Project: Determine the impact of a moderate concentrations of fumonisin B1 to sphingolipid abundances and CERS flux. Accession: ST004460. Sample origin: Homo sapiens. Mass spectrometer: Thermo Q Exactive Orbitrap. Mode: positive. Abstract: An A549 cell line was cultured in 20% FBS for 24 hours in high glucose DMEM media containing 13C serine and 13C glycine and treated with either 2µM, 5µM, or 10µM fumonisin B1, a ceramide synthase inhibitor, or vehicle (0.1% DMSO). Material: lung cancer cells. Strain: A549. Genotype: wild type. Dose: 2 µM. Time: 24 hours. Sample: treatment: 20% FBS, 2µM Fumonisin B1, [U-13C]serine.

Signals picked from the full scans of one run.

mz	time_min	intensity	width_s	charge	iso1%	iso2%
1466.112	11.80	1.4e6	5	1	58	-
1476.098	11.80	1.3e6	3	1	90	-
741.560	11.80	1.3e6	9	-	-	-
1408.075	11.80	1.0e6	5	1	66	51
1490.154	11.80	6.9e5	5	1	119	-
1466.172	11.80	6.9e5	3	1	71	-
821.602	11.81	1.6e6	6	-	-	-
589.519	11.81	1.3e6	6	-	-	-
1524.139	11.81	8.9e5	5	1	76	-
1436.142	11.81	4.5e5	3	-	-	-
1486.165	11.81	4.0e5	5	-	-	-
752.519	11.81	3.5e5	5	-	-	-
697.476	11.81	2.8e5	3	-	-	-
1514.056	11.82	1.0e6	3	-	-	-
1516.067	11.82	9.7e5	5	1	102	-
1464.099	11.82	9.1e5	4	1	95	-
1556.104	11.82	7.4e5	3	-	-	-
1504.069	11.82	6.8e5	4	1	67	-
1521.109	11.82	6.7e5	6	1	76	-
818.568	11.82	6.3e5	5	-	-	-
779.542	11.82	5.1e5	4	-	-	-
884.617	11.83	1.7e6	7	-	-	-
1532.105	11.83	1.1e6	6	1	113	-
818.591	11.83	1.0e6	6	-	-	-
894.257	11.83	9.9e5	7	1	40	-
1496.050	11.83	9.4e5	3	1	72	-
828.590	11.83	5.6e5	7	-	-	-
843.309	11.83	4.6e5	3	-	-	-
552.507	11.83	4.4e5	5	-	-	-
1539.162	11.83	3.3e5	3	-	-	-
874.274	11.84	1.4e6	5	1	27	-
911.283	11.84	9.8e5	7	-	-	-
590.522	11.84	5.7e5	5	-	-	-
444.420	11.84	4.7e5	5	-	-	-
756.327	11.84	4.3e5	5	-	-	-
788.557	11.85	1.9e6	4	1	43	-
1551.160	11.85	8.4e5	4	-	-	-
1520.106	11.85	7.8e5	5	-	-	-
1490.910	11.85	6.5e5	3	1	137	-
385.273	11.85	4.1e5	4	-	-	-
